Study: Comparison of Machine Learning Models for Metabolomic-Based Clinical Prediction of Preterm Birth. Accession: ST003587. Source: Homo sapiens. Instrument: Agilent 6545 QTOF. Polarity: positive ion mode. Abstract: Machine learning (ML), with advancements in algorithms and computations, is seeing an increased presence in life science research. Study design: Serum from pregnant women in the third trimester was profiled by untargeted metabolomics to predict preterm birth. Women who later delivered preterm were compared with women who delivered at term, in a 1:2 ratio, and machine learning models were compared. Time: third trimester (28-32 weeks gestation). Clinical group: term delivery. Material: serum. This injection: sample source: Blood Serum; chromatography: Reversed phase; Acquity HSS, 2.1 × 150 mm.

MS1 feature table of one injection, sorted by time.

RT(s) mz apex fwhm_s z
113 303.103 1.7e3 18 -
113 227.052 1.1e3 8 -
113 157.047 1.0e3 6 -
113 202.038 7.2e2 10 -
113 260.081 7.1e2 7 -
114 202.107 7.9e2 5 -
114 276.130 7.6e2 6 -
115 235.034 1.2e3 2 -
115 149.037 2.8e3 5 -
115 184.058 1.4e3 6 -
115 184.094 1.0e3 12 -
116 167.056 9.7e2 6 -
116 223.082 1.2e3 8 -
116 90.091 3.1e3 10 -
116 418.191 3.0e3 7 -
117 113.523 1.7e3 7 -
117 100.075 4.0e3 10 -
117 139.033 2.6e3 6 -
117 172.133 2.1e3 6 -
117 181.058 1.2e3 6 -
117 245.062 1.1e3 6 -
117 217.038 7.8e2 6 -
118 182.078 2.3e3 7 -
118 277.058 8.8e2 5 -
118 167.031 3.9e3 8 -
118 204.123 2.7e3 6 -
118 167.002 1.3e3 6 -
118 93.010 1.1e3 6 -
119 247.072 1.7e3 6 -
119 273.093 1.4e3 13 -
119 231.017 8.2e2 6 -
119 253.117 1.5e3 6 -
119 261.058 8.8e2 6 -
119 263.109 7.4e2 8 -
120 154.047 3.3e3 6 -
120 239.077 2.9e3 7 -
120 183.062 1.9e3 7 -
120 145.035 1.1e3 40 -
120 159.529 7.3e2 7 -
121 160.097 8.0e2 6 -
122 321.141 1.2e3 11 -
122 186.956 9.4e2 38 -
123 201.073 1.8e3 10 -
123 262.127 9.6e2 10 -
123 88.076 1.0e3 7 -
123 68.993 5.3e3 159 -
123 122.096 1.8e3 11 -
123 144.047 9.0e2 5 -
124 159.065 1.1e3 7 -
124 188.128 1.3e3 6 -
124 234.133 5.2e3 13 -
125 180.062 9.0e2 7 -
125 96.960 9.1e2 36 -
126 187.107 7.5e2 8 -
126 158.027 8.3e2 6 -
127 198.073 1.1e3 7 -
128 242.099 8.9e2 7 -
128 197.078 7.6e2 16 -
128 320.095 7.4e2 6 -
128 162.091 9.6e2 15 -
129 187.094 1.4e3 6 -
129 277.082 7.3e2 6 -
129 166.047 7.6e2 13 -
130 168.063 4.9e3 6 1
130 163.033 8.4e2 5 -
130 227.052 2.7e3 7 1
130 171.062 5.0e3 8 -
130 232.087 9.2e2 7 -
131 191.079 2.7e3 7 -
131 101.059 1.2e3 6 -
131 240.083 2.3e3 7 -
132 267.132 1.5e3 6 -
132 167.056 8.2e2 6 -
132 186.073 7.6e2 6 -
132 136.086 2.3e3 6 -
132 247.048 3.7e3 6 1
132 98.518 2.0e3 6 -
133 99.044 4.0e3 6 -
133 323.156 3.8e3 7 -
133 277.065 2.5e3 4 -
133 212.000 1.3e3 6 -
133 299.047 3.6e3 4 1
133 136.028 1.1e3 5 -
133 179.029 8.3e2 5 -
134 124.028 3.9e3 6 -
134 139.036 2.6e3 7 -
134 162.021 1.4e3 6 -
134 204.123 1.3e3 7 -
134 98.059 1.1e3 5 -
135 120.042 1.1e3 5 -
135 183.062 1.6e3 8 -
136 247.128 9.2e2 7 -
140 90.008 8.6e2 58 -
141 149.020 3.3e3 6 1
141 242.099 1.5e3 9 -
142 84.959 3.0e3 179 -
142 127.039 2.2e3 6 -
142 122.964 1.8e3 127 -
142 334.172 1.3e3 9 -
142 104.008 1.1e3 138 -
142 155.068 7.8e2 7 -
144 138.091 3.2e3 6 1
145 305.085 1.4e3 9 -
145 111.091 2.1e3 5 -
145 130.086 4.6e3 11 -
145 202.143 3.3e3 6 1
146 136.075 1.2e3 5 -
146 224.126 8.0e2 10 -
146 316.128 2.2e3 6 -
146 229.104 9.1e2 11 -
146 209.092 5.1e3 6 1
146 195.082 4.0e3 18 -
146 192.065 9.3e2 6 -
147 275.109 3.0e3 9 1
147 223.082 9.6e2 6 -
147 163.034 2.4e3 5 -
148 86.060 7.2e2 8 -
148 169.047 3.4e3 7 -
148 188.128 7.2e2 9 -
149 282.118 1.1e3 6 -
150 235.136 1.3e3 9 -
150 226.104 8.8e2 8 -
150 215.052 7.3e2 8 -
151 172.096 2.3e3 9 1
151 91.054 4.2e3 6 1
151 118.065 1.3e3 6 -
151 250.038 1.2e3 6 -
151 225.123 7.6e2 8 -
151 107.049 5.2e3 6 1
151 149.059 4.5e3 6 -
151 188.068 3.8e3 5 -
151 210.049 3.5e3 6 -
151 283.164 2.0e3 11 -
151 296.079 7.5e2 6 -
152 77.038 3.2e3 6 -
152 102.046 2.0e3 7 -
152 119.072 1.3e3 5 -
152 105.070 1.2e3 7 -
152 310.127 1.0e3 17 -
152 167.067 2.4e3 12 -
152 93.070 1.8e3 6 -
152 191.079 1.0e3 6 -
152 287.109 7.7e2 10 -
153 175.107 1.7e3 7 -
153 273.093 8.8e2 8 -
153 279.130 7.6e2 6 -
154 328.138 2.8e3 18 1
154 98.059 1.0e3 6 -
155 185.078 3.4e3 10 1
155 87.080 2.7e3 5 -
155 142.938 7.9e2 42 -
155 205.015 7.5e2 5 -
155 97.991 7.3e2 6 -
156 92.535 3.0e3 6 -
156 124.064 1.4e3 4 -
156 164.920 9.3e2 54 -
156 69.069 7.3e2 6 -
156 118.046 2.9e3 5 -
156 195.061 7.4e2 6 -
157 228.089 1.4e3 26 -
158 159.065 9.1e2 6 -
159 211.057 1.7e3 11 -
159 116.070 9.8e2 12 -
159 173.080 3.8e3 7 -
159 203.052 1.7e3 8 -
160 158.117 2.8e3 5 -
161 204.123 2.1e3 6 -
161 239.077 1.2e3 6 -
161 261.059 1.6e3 7 -
161 90.091 4.3e3 8 -
161 285.177 1.8e3 5 1
162 114.091 2.9e3 7 -
162 125.071 4.9e3 5 1
163 158.002 2.3e3 139 -
163 180.101 7.1e2 6 -
164 170.081 1.8e3 6 -
164 326.242 9.6e2 6 -
164 187.094 1.8e3 5 -
165 81.520 9.2e2 21 -
165 215.088 3.2e3 6 -
165 181.094 2.3e3 13 -
165 231.083 1.2e3 11 -
165 186.073 1.2e3 5 -
165 233.099 9.1e2 34 -
165 106.004 8.7e2 113 -
165 193.046 8.0e2 5 -
166 261.120 2.0e3 14 -
166 125.059 1.3e3 4 -
166 319.098 7.7e2 5 -
167 205.044 2.5e3 5 -
167 240.122 9.9e2 12 -
167 295.126 8.6e2 10 -
167 120.531 7.7e2 5 -
167 177.948 7.4e2 48 -
168 226.105 8.2e2 10 -
169 334.172 2.3e3 5 -
169 147.030 2.0e3 172 -
169 164.068 1.9e3 6 -
169 224.126 1.5e3 6 -
169 185.042 1.1e3 5 -
